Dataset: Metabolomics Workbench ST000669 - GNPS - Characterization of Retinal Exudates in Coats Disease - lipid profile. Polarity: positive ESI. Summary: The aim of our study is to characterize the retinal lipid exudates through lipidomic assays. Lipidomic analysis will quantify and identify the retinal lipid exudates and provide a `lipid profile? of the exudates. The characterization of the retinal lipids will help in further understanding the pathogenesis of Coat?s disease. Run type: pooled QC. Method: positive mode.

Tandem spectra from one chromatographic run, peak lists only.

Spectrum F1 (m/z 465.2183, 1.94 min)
	119.0853=14
	131.0872=9
	195.0441=7
	220.1253=41
	223.1487=14
	225.0668=11
	235.1475=100
	237.1632=25
	259.0130=14
	281.1067=11
	299.1221=12
	313.1347=6
	331.1464=53
	405.1832=6
	412.3309=6
	448.2229=7
	448.3499=6
	465.2228=37

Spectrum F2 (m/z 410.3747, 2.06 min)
	59.0617=44
	150.0237=3
	375.2358=9
	393.2541=19
	393.2989=10
	410.3698=100

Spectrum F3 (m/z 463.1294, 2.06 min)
	59.0592=7
	73.0457=2
	207.0337=21
	223.0610=100
	266.9918=10
	266.9988=21
	281.0483=90
	297.0721=20
	297.0867=23
	299.0669=15
	341.0158=22
	342.0207=38
	355.0721=50
	371.1014=56
	430.0879=61
	445.1344=49
	446.2726=6
	463.1298=25

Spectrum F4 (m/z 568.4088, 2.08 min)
	104.1083=4
	184.0722=14
	492.3471=5
	510.3535=100
	533.4507=4
	568.4113=12

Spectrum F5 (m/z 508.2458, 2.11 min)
	104.1075=10
	147.0198=6
	184.0750=10
	271.2137=4
	280.1234=4
	321.0294=10
	322.0313=17
	323.0341=17
	336.1807=5
	337.1852=6
	377.0895=11
	378.0958=35
	379.0971=62
	434.1559=28
	435.1610=81
	490.2090=7
	491.2249=100
	508.2428=21

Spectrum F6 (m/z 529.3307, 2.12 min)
	104.1083=6
	119.0897=1
	135.0887=1
	286.1889=4
	328.1956=3
	433.2687=4
	470.2549=6
	470.2791=16
	470.2988=13
	473.0866=1
	473.1151=8
	492.3477=12
	499.8003=11
	512.2151=6
	512.4126=1
	529.3295=100

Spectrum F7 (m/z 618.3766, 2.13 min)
	88.1127=31
	119.0859=1
	531.2695=2
	616.3881=1
	618.3778=100

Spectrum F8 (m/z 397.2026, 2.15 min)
	57.0499=4
	119.0859=83
	119.1062=3
	133.0667=21
	145.1022=3
	216.9460=8
	263.1279=28
	295.1905=28
	295.2130=5
	296.1984=100
	314.2089=28
	337.2126=10
	352.3194=10
	356.1884=8
	356.2238=9
	380.3170=8
	380.3444=13
	397.2038=92

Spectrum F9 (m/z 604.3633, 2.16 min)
	74.0995=16
	104.1044=3
	119.0849=6
	133.0643=2
	263.1311=6
	507.4430=4
	531.2668=13
	569.4199=2
	587.2931=2
	604.3661=100

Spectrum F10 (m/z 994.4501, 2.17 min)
	321.0375=3
	377.0921=20
	433.1549=47
	489.2177=100
	506.2450=36
	531.2708=2
	865.2906=11
	865.3193=2
	921.3755=13
	977.4148=8
	977.4483=3
	994.4517=45

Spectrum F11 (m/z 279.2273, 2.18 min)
	54.9880=3
	71.9555=4
	98.9757=92
	116.9854=5
	121.0293=6
	149.0233=59
	158.9960=100
	159.0324=37
	173.0504=5
	177.0051=13
	177.9474=2
	201.0452=47
	205.0856=4
	219.0225=12
	219.0549=15
	219.0918=6
	262.0633=3
	279.2296=27

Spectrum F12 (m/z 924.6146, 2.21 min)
	195.1215=29
	377.3255=61
	394.3511=100
	510.3300=2
	510.3545=4
	531.2709=7
	864.5375=2
	864.5867=5
	924.6238=9

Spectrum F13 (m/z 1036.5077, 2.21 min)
	119.0843=4
	397.1995=7
	411.1786=3
	506.3553=4
	531.2733=100
	548.2997=42
	1036.5074=30

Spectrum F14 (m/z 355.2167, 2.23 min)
	295.1936=100
	296.1966=3
	313.2046=26
	355.2159=9

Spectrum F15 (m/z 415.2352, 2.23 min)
	295.1945=100
	296.1934=3
	313.2051=21
	355.2175=21
	373.2268=5

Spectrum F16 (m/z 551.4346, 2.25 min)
	119.0852=20
	120.0890=10
	133.0638=5
	134.0669=2
	235.1454=3
	237.1644=2
	238.1656=4
	264.1280=3
	266.1400=3
	295.1935=100
	309.1232=4
	310.1404=5
	313.2038=28
	413.1808=4
	491.1379=3
	534.2836=71
	551.4311=76

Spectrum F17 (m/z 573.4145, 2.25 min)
	256.9612=3
	295.1969=3
	317.1858=9
	401.3447=2
	453.1808=57
	454.1681=4
	471.1896=23
	513.2143=3
	513.3263=9
	532.1824=2
	555.4429=4
	571.6113=1
	573.4189=100

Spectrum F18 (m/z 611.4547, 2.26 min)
	278.2170=2
	279.2333=4
	280.2354=4
	295.1938=100
	313.2039=25
	355.2173=12
	403.3598=3
	404.3589=2
	510.3553=3
	524.3724=2
	551.4327=85
	558.4596=6
	569.4400=8
	576.4680=14
	594.4781=18
	611.4603=15

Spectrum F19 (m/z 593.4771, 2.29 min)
	279.2308=5
	295.1958=4
	296.1982=5
	313.2106=2
	317.1890=2
	319.1951=3
	339.2484=3
	403.3639=2
	522.4444=2
	533.3529=5
	540.4514=4
	552.4205=4
	557.4232=2
	557.4513=3
	558.4557=17
	575.4732=6
	576.4693=10
	593.4710=100

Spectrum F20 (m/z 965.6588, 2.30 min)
	649.4008=48
	667.4090=4
	709.4285=3
	845.6183=100
	846.6166=3
	863.6235=2
	905.6401=21
	965.6600=5

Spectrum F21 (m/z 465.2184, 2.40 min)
	119.0860=7
	197.0762=9
	220.1238=41
	223.1465=16
	225.0687=6
	235.1495=91
	237.1644=17
	251.1416=11
	281.1130=8
	293.2990=5
	299.1192=11
	313.1273=9
	321.2106=6
	331.1455=100
	361.1969=18
	405.2209=15
	430.3515=9
	465.2224=22

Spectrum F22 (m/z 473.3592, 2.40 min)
	59.0621=7
	59.0845=1
	295.1792=3
	295.1986=8
	313.1997=3
	321.2156=2
	353.2330=1
	355.2139=4
	413.2480=3
	413.2740=8
	456.3680=2
	473.3570=100

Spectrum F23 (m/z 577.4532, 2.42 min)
	119.0853=3
	121.1057=2
	139.1123=3
	185.1209=5
	193.1528=2
	263.2386=3
	279.2307=8
	305.2530=4
	321.2105=100
	339.2196=18
	375.3583=2
	391.3563=15
	435.3473=6
	517.3663=3
	523.4515=3
	541.4468=5
	541.4645=3
	559.4697=39

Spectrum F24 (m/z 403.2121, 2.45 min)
	59.0606=3
	321.2090=20
	343.2055=10
	362.2314=3
	403.2154=100

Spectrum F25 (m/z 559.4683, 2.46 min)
	133.1006=2
	317.2151=1
	445.9776=1
	479.1991=2
	500.2962=5
	501.4143=2
	523.4417=5
	559.4659=100

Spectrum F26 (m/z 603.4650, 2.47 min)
	321.2093=100
	339.2219=16
	603.4652=75

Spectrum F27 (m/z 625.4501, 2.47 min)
	59.0620=2
	104.1074=4
	184.0697=7
	184.0814=1
	343.2024=8
	343.2193=1
	506.3535=2
	507.2923=4
	507.3114=1
	524.3745=55
	526.3617=4
	563.3150=15
	625.4427=100

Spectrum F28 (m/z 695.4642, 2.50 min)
	59.0621=41
	104.1084=12
	262.0789=6
	412.1999=5
	447.2162=4
	487.2882=4
	502.7798=3
	506.2923=6
	546.3492=4
	552.5786=4
	554.3381=100
	580.5280=4
	580.5521=6
	605.1957=7
	605.2208=4
	635.4296=11
	635.4658=3
	695.4565=9

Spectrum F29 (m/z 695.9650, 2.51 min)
	59.0616=4
	104.1083=10
	448.2300=3
	554.3409=37
	554.8397=100
	562.3078=11
	605.1888=5
	665.2550=5
	695.9618=33

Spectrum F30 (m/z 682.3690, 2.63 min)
	104.1068=1
	503.2333=1
	506.2978=2
	525.1840=3
	562.3209=2
	581.2411=11
	620.2516=1
	622.3381=27
	637.3088=16
	652.3079=1
	659.2943=1
	660.3037=1
	661.2764=1
	682.3599=100

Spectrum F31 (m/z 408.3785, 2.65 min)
	89.0616=14
	133.0873=19
	149.0234=8
	151.0976=4
	177.1150=8
	195.1241=100
	251.0467=3
	391.2876=5
	391.3435=59

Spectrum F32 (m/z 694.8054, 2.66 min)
	59.0631=79
	184.0737=10
	525.1902=5
	579.5341=80
	581.2353=54
	628.2251=5
	634.4306=20
	634.4573=2
	637.3047=73
	654.3148=3
	656.2531=5
	656.2758=17
	656.2950=3
	658.2594=3
	661.2864=13
	686.2939=58
	693.1180=10
	694.8011=100

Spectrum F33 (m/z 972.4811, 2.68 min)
	581.2424=14
	637.3032=100
	638.3079=5
	654.3311=29
	972.4833=24

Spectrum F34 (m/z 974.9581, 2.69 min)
	581.2418=12
	582.2415=3
	637.3033=100
	638.3070=14
	639.3101=8
	640.3138=5
	641.3109=2
	654.3296=18
	656.3433=2
	659.2859=67
	660.2912=3
	966.4474=6
	974.9604=87

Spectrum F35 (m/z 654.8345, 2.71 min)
	337.0232=6
	393.0860=6
	469.1160=4
	525.1788=17
	526.1793=4
	581.2412=57
	582.2447=15
	637.3032=100
	638.3083=44

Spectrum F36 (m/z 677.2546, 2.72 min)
	147.1119=1
	184.0748=3
	337.0314=1
	525.1611=1
	557.1767=1
	558.1654=2
	581.2328=1
	582.2530=1
	616.1801=3
	617.1784=23
	617.3176=1
	617.4102=1
	617.4478=2
	637.2976=3
	638.3120=1
	659.2748=1
	659.3040=2
	677.2611=100

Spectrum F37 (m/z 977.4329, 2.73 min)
	637.3199=2
	638.3053=3
	640.3163=3
	659.2834=100
	660.2862=4
	660.3074=2
	661.2834=2
	933.2346=3
	977.4378=97

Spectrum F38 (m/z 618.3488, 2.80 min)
	88.1130=100
	119.0862=2
	337.2356=4
	338.2387=5
	339.2492=3
	340.2481=3
	411.1790=2
	531.2777=12

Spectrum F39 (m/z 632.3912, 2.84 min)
	60.0814=2
	100.1105=2
	102.1279=65
	119.0846=2
	299.2536=1
	303.3079=1
	332.1534=1
	490.9920=1
	520.9947=1
	532.2650=1
	533.2827=9
	615.3009=1
	632.3912=100

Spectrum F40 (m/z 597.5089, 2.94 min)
	59.0625=44
	165.0902=10
	263.2354=14
	280.2383=6
	281.2458=36
	299.2657=9
	317.2660=14
	403.2033=17
	455.1307=30
	537.2838=71
	543.4715=6
	544.4814=22
	561.4918=6
	562.4883=100
	579.4443=9
	579.4907=31
	580.4935=18
	597.5123=15

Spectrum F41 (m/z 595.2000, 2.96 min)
	59.0622=44
	256.9519=13
	297.2477=14
	319.1862=5
	391.3546=14
	392.3463=6
	405.3767=6
	414.9609=22
	524.4476=11
	535.1914=15
	535.3585=14
	542.4457=7
	542.4747=27
	559.4754=24
	560.4777=100
	577.4528=26
	578.4716=21
	595.2000=96

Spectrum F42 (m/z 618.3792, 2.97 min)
	88.1130=61
	337.2350=3
	338.2376=3
	531.2605=2
	531.2800=3
	558.3567=1
	618.3765=100

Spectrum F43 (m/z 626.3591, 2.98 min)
	88.1124=26
	104.1095=1
	165.0899=12
	166.0946=9
	167.0706=2
	167.0961=2
	268.2972=2
	431.3881=8
	432.3941=10
	433.3888=33
	516.2669=1
	591.4526=4
	591.5039=1
	609.2717=1
	609.3594=2
	609.4056=21
	609.4741=2
	626.3589=100

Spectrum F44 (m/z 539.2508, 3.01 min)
	104.1036=5
	104.1107=13
	131.0853=9
	141.0673=4
	159.0804=37
	175.0129=8
	184.0735=86
	185.0772=21
	231.0763=18
	253.1138=8
	392.3660=4
	418.9362=7
	418.9581=7
	483.2135=5
	521.3759=17
	521.4148=7
	522.4291=24
	539.2549=100

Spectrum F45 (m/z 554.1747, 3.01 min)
	207.0314=9
	223.0632=24
	225.0401=3
	266.9997=20
	281.0515=19
	285.0039=3
	297.0797=9
	299.0561=3
	341.0164=4
	355.0699=72
	371.1023=100
	419.1804=4
	420.1851=11
	429.0815=3
	519.1346=4
	537.1483=9
	552.4975=2
	554.1755=19

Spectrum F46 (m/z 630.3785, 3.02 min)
	100.1138=9
	119.0849=10
	133.0670=4
	184.0764=2
	221.1781=3
	263.1279=6
	307.1149=7
	315.2511=1
	454.3725=1
	465.2111=2
	490.9579=2
	527.2374=3
	531.2751=46
	586.4929=1
	595.4924=3
	613.4752=4
	630.3836=100

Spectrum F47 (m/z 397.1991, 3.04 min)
	59.0612=4
	119.0869=57
	133.0648=6
	247.1352=8
	256.9612=56
	263.1254=24
	397.1979=100

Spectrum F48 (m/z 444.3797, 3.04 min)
	59.0621=66
	59.0878=2
	133.0876=5
	185.1071=3
	311.2969=5
	315.1761=3
	317.2680=4
	345.3478=1
	371.1854=3
	381.3718=16
	408.4019=3
	409.3780=6
	444.3809=100

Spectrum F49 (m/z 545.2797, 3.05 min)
	144.9459=2
	165.0283=12
	183.0408=17
	229.0042=34
	321.2335=5
	379.1115=6
	435.1701=100
	545.2796=40

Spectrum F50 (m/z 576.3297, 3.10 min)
	104.1129=7
	119.0853=30
	133.0734=4
	184.0737=4
	243.1022=5
	263.1221=8
	263.1326=3
	307.1153=3
	378.0927=5
	397.2100=7
	411.1826=5
	433.1620=11
	434.1542=21
	531.2678=100
	558.4641=23
	576.3337=60

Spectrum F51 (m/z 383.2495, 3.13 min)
	323.2252=100
	324.2268=2
	341.2339=22
	383.2509=20

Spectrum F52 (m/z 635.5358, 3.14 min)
	59.0622=13
	319.1964=4
	329.2456=41
	337.2039=15
	351.3084=100
	355.2177=48
	373.2271=12
	573.2016=4
	617.5319=4
	635.5431=63

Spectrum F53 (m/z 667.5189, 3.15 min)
	309.2094=14
	323.2263=59
	327.2176=4
	341.2378=15
	383.2491=9
	401.2655=2
	607.4960=61
	625.5134=4
	667.5165=100

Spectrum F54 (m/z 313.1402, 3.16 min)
	65.0414=2
	65.0471=3
	91.0553=61
	91.0953=5
	149.0229=100
	173.0942=2
	205.0888=28
	222.1211=10
	240.1639=5
	271.9376=6
	296.1955=13

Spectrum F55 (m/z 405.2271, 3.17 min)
	59.0641=1
	67.0584=2
	69.0370=2
	321.2763=4
	323.2291=32
	341.2315=7
	345.2178=6
	347.2123=3
	364.2461=2
	364.2616=2
	387.2903=5
	405.2315=100

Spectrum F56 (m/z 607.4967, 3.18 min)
	219.1720=2
	322.2003=2
	323.2245=100
	341.2375=25
	359.2508=2
	547.2381=3
	607.4976=89

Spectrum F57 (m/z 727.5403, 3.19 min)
	309.2110=11
	323.2270=32
	327.2221=2
	341.2357=8
	383.2486=10
	443.2685=23
	607.4953=39
	625.5035=4
	667.5174=100
	668.5154=2
	727.5400=7

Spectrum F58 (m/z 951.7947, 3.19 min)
	309.2094=3
	323.2246=6
	341.2379=2
	383.2495=2
	607.4958=21
	667.5173=100
	685.5236=2
	891.7655=16
	951.7913=25

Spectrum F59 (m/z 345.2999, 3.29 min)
	57.0750=7
	81.0694=8
	83.0890=8
	85.1000=5
	95.0896=11
	99.1182=5
	109.0981=8
	127.1489=4
	137.1316=9
	165.0052=9
	181.0161=8
	253.2462=33
	253.2584=10
	262.9822=8
	271.2653=10
	327.2873=100
	328.0814=69
	345.2965=34

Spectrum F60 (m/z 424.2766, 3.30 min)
	149.0211=2
	239.1456=4
	322.2003=4
	323.2258=100
	341.2349=18
	383.2344=6
	383.2540=10
	424.2736=10

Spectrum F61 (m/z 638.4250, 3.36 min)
	59.0624=25
	161.1327=1
	165.0299=1
	293.2019=1
	337.0263=2
	353.1884=4
	354.1785=1
	354.1919=4
	393.0772=2
	394.0948=1
	525.2060=1
	526.2172=1
	578.1818=3
	582.2640=9
	582.2980=1
	603.3923=2
	621.3181=2
	638.4297=100

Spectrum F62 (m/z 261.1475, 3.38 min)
	98.9753=100
	99.9797=20
	140.0013=39
	141.0062=23
	141.0396=7
	142.0314=3
	158.9988=40
	159.0304=17
	160.0009=33
	160.0365=22
	160.0634=3
	177.0053=2
	178.0119=5
	201.0709=9
	205.1184=4
	219.0605=5
	226.1806=14
	244.1954=4

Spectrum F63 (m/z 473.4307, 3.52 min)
	59.0618=11
	88.1124=21
	301.1418=7
	413.2665=100
	414.2693=23
	420.3773=2
	441.3399=5
	473.4348=8

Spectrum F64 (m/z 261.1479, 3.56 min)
	98.9765=100
	99.9788=20
	116.9837=2
	140.0006=31
	140.0264=3
	141.0063=23
	142.0326=5
	158.9936=19
	159.0071=3
	159.0304=25
	159.9987=33
	160.0379=21
	177.0089=10
	200.0571=6
	201.0224=6
	220.0524=24

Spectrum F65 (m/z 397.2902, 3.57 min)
	59.0632=4
	88.1125=10
	119.0759=4
	155.0305=18
	173.0397=22
	216.9471=3
	256.9579=10
	285.1656=13
	316.9838=1
	318.9998=1
	323.2270=4
	337.2220=9
	397.2897=100

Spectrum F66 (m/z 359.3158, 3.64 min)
	57.0723=5
	91.0529=5
	99.0073=5
	117.0177=12
	123.1229=6
	216.9501=5
	230.0460=6
	256.9653=12
	257.9692=6
	267.2669=29
	275.9659=12
	298.3093=8
	298.9564=14
	299.3147=21
	300.3207=5
	341.3039=100
	342.0980=62
	342.2757=11

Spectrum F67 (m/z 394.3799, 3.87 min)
	57.0728=3
	59.0623=100
	123.0343=4
	133.0862=4
	149.0241=22
	150.0288=19
	151.0284=28
	152.0316=8
	168.0368=2
	169.0411=6
	195.1212=20
	334.3147=5
	359.3336=5
	377.3242=13
	394.3805=38

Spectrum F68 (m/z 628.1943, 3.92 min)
	73.0482=2
	207.0321=6
	223.0632=24
	241.0745=3
	266.9991=19
	281.0509=20
	285.0095=3
	297.0823=8
	341.0176=17
	355.0701=92
	371.1014=100
	389.1107=2
	429.0901=15
	445.1202=27
	593.1564=7
	611.1679=5
	628.1935=58

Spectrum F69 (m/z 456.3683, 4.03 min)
	127.0774=4
	172.0410=5
	279.2344=7
	281.2512=4
	315.3006=8
	333.3155=12
	344.9431=5
	351.3272=20
	361.3136=6
	383.2655=3
	396.2903=19
	397.2959=5
	403.3528=4
	414.2690=17
	415.2742=100
	421.3734=7
	439.3451=37
	439.3753=16

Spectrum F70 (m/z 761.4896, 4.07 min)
	179.1062=5
	184.0726=2
	219.1743=88
	688.3912=3
	744.4545=11
	761.4826=100

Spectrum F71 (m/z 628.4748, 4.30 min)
	119.0875=3
	133.0646=4
	177.0913=36
	223.0578=1
	279.2241=1
	281.0480=1
	355.0769=4
	371.1026=6
	373.0967=1
	415.2329=6
	467.4083=1
	485.3470=2
	509.2239=1
	593.5195=1
	611.4378=16
	611.4937=2
	626.5059=5
	628.4780=100

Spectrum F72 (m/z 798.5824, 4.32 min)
	113.1320=2
	149.0231=24
	167.0333=8
	184.0729=9
	261.1498=4
	279.1599=11
	391.2839=100
	408.3086=4
	780.5526=27

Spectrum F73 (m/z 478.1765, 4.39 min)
	73.0486=4
	88.1129=83
	207.0322=18
	221.0845=17
	223.0628=24
	225.0431=4
	239.0939=2
	265.0207=4
	266.9987=25
	281.0513=66
	285.0092=4
	297.0821=28
	299.0616=6
	355.0704=69
	371.0994=100
	461.1526=4
	478.1783=22

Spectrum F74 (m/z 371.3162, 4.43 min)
	59.0615=38
	111.0429=16
	129.0542=100
	147.0625=16
	250.9651=24
	259.1892=23
	265.0270=25
	266.9977=90
	268.2646=11
	268.9724=11
	281.0510=26
	310.8947=23
	312.3238=45
	330.3318=12
	355.0624=46
	355.0715=93
	355.0887=19
	371.3215=52
